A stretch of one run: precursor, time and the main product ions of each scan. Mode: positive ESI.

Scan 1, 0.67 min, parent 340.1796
86.0952 21
110.0700 100
147.0757 29
155.0913 31
227.1020 25
244.1287 56
249.0975 15
266.1261 36
288.1090 17
323.1467 41

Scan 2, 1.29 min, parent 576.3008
120.0799 31
217.1282 35
245.1294 36
302.1492 31
314.1722 100
318.1630 52
331.1610 44
419.7208 37
428.2129 37
576.2977 78

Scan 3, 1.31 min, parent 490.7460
110.0701 12
116.0689 13
120.0796 9
129.1011 10
244.1295 13
245.1288 9
341.1828 9
360.6883 100
361.1896 42
488.2491 10

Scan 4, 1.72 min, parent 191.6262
83.0592 6
86.0947 61
87.1014 8
93.0465 4
110.0706 100
111.0737 5
126.0789 6
138.0664 6
150.1084 4
156.0749 10

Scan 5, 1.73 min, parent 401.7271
84.0792 33
129.1011 23
130.0490 13
136.0754 17
147.0759 40
227.1011 13
244.1293 100
245.1320 13
299.2061 20
396.2599 14

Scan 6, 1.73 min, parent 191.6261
83.0561 10
86.0948 88
87.1104 4
110.0697 100
111.0725 8
130.0651 4
138.0654 8
148.0516 4
156.0696 5
177.0490 4

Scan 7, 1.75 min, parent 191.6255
86.0954 100
110.0685 95
111.0743 8
112.0865 5
125.1067 4
140.0588 4
156.0788 8
166.0585 11
168.0877 5
178.1376 9

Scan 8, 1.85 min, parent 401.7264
84.0793 30
129.1013 11
136.0747 16
147.0752 28
227.1013 16
244.1288 100
245.1320 9
299.2066 20
338.8463 12
396.2612 10

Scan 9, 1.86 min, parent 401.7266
84.0796 42
129.1012 20
130.0489 17
136.0747 25
147.0760 33
227.1025 16
244.1289 100
299.2079 27
338.8460 10
396.2608 13

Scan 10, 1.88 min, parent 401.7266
84.0793 39
129.1014 20
130.0488 10
136.0751 22
147.0755 28
227.1028 17
244.1288 100
261.1224 10
299.2078 25
396.2606 12

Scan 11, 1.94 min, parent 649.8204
217.1182 26
221.1047 17
235.1185 12
285.1020 12
314.1714 100
315.1720 15
363.1795 12
493.2371 18
541.7625 12
649.8199 86

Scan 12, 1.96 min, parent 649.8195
217.1175 41
221.1038 22
235.1168 21
285.1010 23
314.1711 100
315.1754 18
363.1767 14
493.2362 19
541.7644 14
649.8187 95

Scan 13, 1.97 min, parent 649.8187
110.0695 11
217.1171 44
221.1025 21
285.0990 17
314.1699 100
315.1739 15
413.1606 14
493.2379 21
493.7370 13
649.8172 87

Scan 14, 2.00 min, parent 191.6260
83.0621 9
86.0948 69
110.0710 100
111.0742 13
126.0764 5
132.1004 7
138.0660 12
156.0759 6
166.0616 8
178.1351 10

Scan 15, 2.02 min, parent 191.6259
83.0586 8
86.0955 67
87.1002 9
110.0708 100
126.0767 7
138.0694 9
146.0596 5
149.1063 5
156.0755 7
178.1333 6

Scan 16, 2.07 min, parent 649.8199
217.1179 40
221.1044 23
235.1187 13
285.1009 20
314.1711 100
315.1753 16
413.1595 19
493.2385 23
541.7640 13
649.8196 89

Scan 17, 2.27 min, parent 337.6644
130.0429 16
136.0683 11
143.1110 83
147.0688 19
171.1050 21
227.0925 13
233.1180 20
244.1184 100
245.1211 12
261.1116 13

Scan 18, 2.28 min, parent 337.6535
130.0394 19
136.0646 13
143.1063 80
147.0648 20
171.0996 21
227.0851 10
233.1104 21
244.1104 100
245.1139 11
261.1035 15

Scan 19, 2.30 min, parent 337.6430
130.0354 16
136.0599 12
143.1014 76
147.0602 19
171.0942 17
227.0774 12
233.1025 19
244.1027 100
245.1057 12
261.0957 11

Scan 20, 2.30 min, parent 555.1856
120.0670 17
136.0603 18
245.0867 100
246.0895 11
283.1134 10
311.1057 4

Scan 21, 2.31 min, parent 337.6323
84.0672 24
86.0831 52
120.0630 20
130.0307 25
143.0972 82
147.0552 23
233.0944 28
244.0948 100
261.0855 25
272.0967 20

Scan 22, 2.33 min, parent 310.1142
84.0656 18
104.0339 91
120.0587 25
129.0790 14
147.0872 18
217.0968 16
226.1162 10
244.1231 100
245.1080 15
245.1219 13

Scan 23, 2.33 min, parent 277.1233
84.0289 45
86.0805 84
130.0265 61
147.0512 21
169.1032 24
183.1178 46
197.0947 17
211.1075 100
227.0635 33
244.0877 64

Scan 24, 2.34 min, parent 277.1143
84.0256 38
86.0782 81
120.0554 69
130.0224 55
136.0475 28
169.0997 22
183.1112 42
211.1005 100
227.0571 28
244.0795 77

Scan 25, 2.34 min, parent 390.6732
84.0625 51
86.0779 12
129.0743 17
136.0478 11
147.0459 29
183.1103 13
227.0547 12
244.0798 100
245.0823 9
341.1861 14

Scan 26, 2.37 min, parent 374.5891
102.0267 9
104.0238 9
147.0727 13
167.0365 64
185.0422 31
215.0272 11
217.0749 18
233.0332 42
244.1004 100
245.0831 16

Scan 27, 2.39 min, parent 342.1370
86.0694 13
183.0937 10
211.0811 11
229.0860 100
230.0886 11
342.1376 23

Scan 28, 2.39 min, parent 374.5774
86.0695 14
104.0213 13
116.0348 30
147.0688 11
167.0310 56
185.0369 28
217.0681 18
233.0261 45
244.0924 100
245.0690 12

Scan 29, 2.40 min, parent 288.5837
86.0669 27
110.0339 100
111.0362 6
116.0314 82
161.0557 5
178.0746 23
223.0816 44
224.0834 6
251.0672 54
252.0699 9

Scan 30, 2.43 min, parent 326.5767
86.0612 33
129.9978 13
147.0182 22
169.0666 23
185.0914 42
197.0505 13
213.0757 17
227.0132 16
244.0332 100
310.0911 13

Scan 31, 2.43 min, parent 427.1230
86.0612 7
128.0554 11
155.0193 4
185.0911 7
195.0356 17
213.0394 10
215.0541 100
216.0561 8
272.0533 14
314.0475 5

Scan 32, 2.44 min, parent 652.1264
147.0132 18
169.0610 16
185.0859 11
213.0685 11
244.0253 100
245.0274 12
310.0809 11
409.1080 17
440.0635 39
652.1259 20

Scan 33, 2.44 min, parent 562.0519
104.0078 11
130.0301 9
175.0331 6
185.0131 9
203.0155 7
229.0570 100
230.0596 11
315.9979 9
360.0417 15
562.0518 4

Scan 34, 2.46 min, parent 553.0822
86.0559 8
167.0044 11
211.0477 10
212.0055 15
229.0502 37
309.0038 10
325.0390 17
343.0410 9
440.0496 16
553.0820 100

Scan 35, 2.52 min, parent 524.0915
86.0537 14
116.0136 26
169.0514 77
185.0752 21
197.0331 100
213.0568 23
310.0631 35
312.0413 96
313.0433 15
409.0842 29

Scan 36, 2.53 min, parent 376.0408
86.0533 6
120.0217 37
217.0276 21
229.0434 100
230.0463 10
245.0094 21
376.0403 33

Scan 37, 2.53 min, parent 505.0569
86.0531 5
136.0089 21
229.0435 100
230.0461 12
249.0388 11
277.0197 4

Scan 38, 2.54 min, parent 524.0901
116.0131 23
169.0509 59
185.0748 19
197.0323 100
213.0569 19
263.0115 15
310.0618 37
312.0404 97
313.0431 19
409.0828 34

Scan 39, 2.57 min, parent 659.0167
120.0211 15
141.0317 17
169.0139 14
199.0100 14
226.9910 15
229.0054 12
245.0034 11
344.0121 43
491.0099 12
659.0163 100

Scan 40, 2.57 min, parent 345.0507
86.0527 26
110.0159 100
116.0121 32
165.9783 7
178.0456 35
183.0574 7
223.0449 51
229.0412 64
251.0262 80
252.0290 11

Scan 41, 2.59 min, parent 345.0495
86.0525 31
110.0156 100
116.0120 38
165.9782 8
178.0452 33
223.0441 52
229.0408 69
230.0439 10
251.0259 89
252.0277 9

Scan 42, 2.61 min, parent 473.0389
120.0198 8
217.0245 15
229.0394 100
230.0415 11
245.0051 13
376.0345 9
473.0387 9

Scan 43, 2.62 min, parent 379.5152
102.0024 52
118.0254 100
120.0182 35
143.0444 62
171.0254 52
217.0219 73
226.9870 60
245.0021 64
268.0296 47
344.0079 67

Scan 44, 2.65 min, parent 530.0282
120.0186 7
127.0209 25
155.0017 22
229.0378 100
230.0401 13
301.9961 9
376.0318 8
530.0291 16

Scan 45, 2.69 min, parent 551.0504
136.1384 30
155.1536 20
183.2348 10
217.2350 15
230.2210 100
231.2239 12
235.2535 17
245.2431 10
337.3806 13
365.3891 18

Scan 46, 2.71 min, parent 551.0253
136.1323 27
155.1464 19
183.2269 11
217.2242 15
230.2103 100
231.2005 14
235.2429 21
245.2292 12
337.3655 15
365.3721 23

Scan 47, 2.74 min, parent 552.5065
86.1152 15
183.1922 24
211.1936 34
229.2085 100
230.1668 8
230.2120 12
324.3046 30
342.3193 12
439.3958 10
552.5059 90

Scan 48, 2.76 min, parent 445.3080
136.0942 100
155.1028 20
217.1631 28
229.1870 61
235.1772 68
245.1623 21
263.1758 19
286.2159 16
383.2835 62
399.2591 38

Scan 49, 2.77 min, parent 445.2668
136.0814 100
155.0888 15
217.1431 21
229.1652 56
235.1553 63
245.1405 17
263.1521 18
383.2474 50
384.2506 13
399.2235 25

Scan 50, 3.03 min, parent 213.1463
84.9606 2
86.0978 2
100.0753 2
111.0724 2
128.1042 2
154.0718 2
155.0760 2
185.0697 3
185.1535 2
213.1457 100

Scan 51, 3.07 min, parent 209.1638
115.1119 65
116.1127 7
122.0856 6
133.0692 7
135.0923 10
153.1022 33
179.1526 7
183.1483 14
191.1588 27
209.1664 100

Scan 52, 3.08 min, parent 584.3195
164.0456 38
183.1501 33
211.1415 66
229.1545 40
230.1154 38
231.1229 100
259.1173 35
326.2078 63
356.1706 31
360.1927 34

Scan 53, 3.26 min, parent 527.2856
172.0751 13
200.0693 100
201.0734 13
229.1536 21
271.1436 30
272.1458 5
299.1391 42
300.1445 8

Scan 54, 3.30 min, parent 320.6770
86.1012 11
116.0705 54
119.0613 13
192.0756 100
193.0787 19
277.1372 12
287.1501 92
288.1541 24
307.1497 11
315.1465 22

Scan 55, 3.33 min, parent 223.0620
121.0780 51
135.0912 100
155.0119 47
180.9817 54
182.0960 41
185.0403 53
207.0328 69
209.0138 42
210.0829 46
210.1111 59

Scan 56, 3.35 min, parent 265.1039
113.0593 5
120.0780 13
142.0641 5
149.1102 6
153.0980 6
166.0832 8
167.0605 6
223.1858 9
224.7963 6
265.1053 100

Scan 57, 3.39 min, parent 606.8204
136.0755 45
154.1179 28
182.1167 23
227.1011 25
230.1143 92
342.1826 21
344.1824 100
365.2178 30
583.3243 30
584.3146 17

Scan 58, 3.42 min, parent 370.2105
86.0948 13
178.0606 37
183.1496 22
206.0544 27
211.1433 12
229.1546 81
273.1331 100
274.1372 15
301.1288 86
302.1309 13

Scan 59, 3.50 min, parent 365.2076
130.0624 8
148.0753 12
149.0757 8
211.1474 9
252.1258 8
266.1309 10
337.2134 12
363.1996 8
363.6516 9
365.2081 100

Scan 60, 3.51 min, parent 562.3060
84.0439 24
118.0856 42
170.1161 24
217.1311 40
227.1029 43
249.1628 45
295.1699 38
344.1815 100
486.2713 37
539.2891 21

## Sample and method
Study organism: Escherichia coli
Mass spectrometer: maXis 4G
Preparation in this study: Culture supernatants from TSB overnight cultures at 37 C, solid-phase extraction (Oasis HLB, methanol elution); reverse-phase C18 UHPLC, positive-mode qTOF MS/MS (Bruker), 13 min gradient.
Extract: solid-phase extraction, methanol eluate
Medium: tryptic soy broth
Material: culture supernatant
Dataset: AMG Bloom Attack
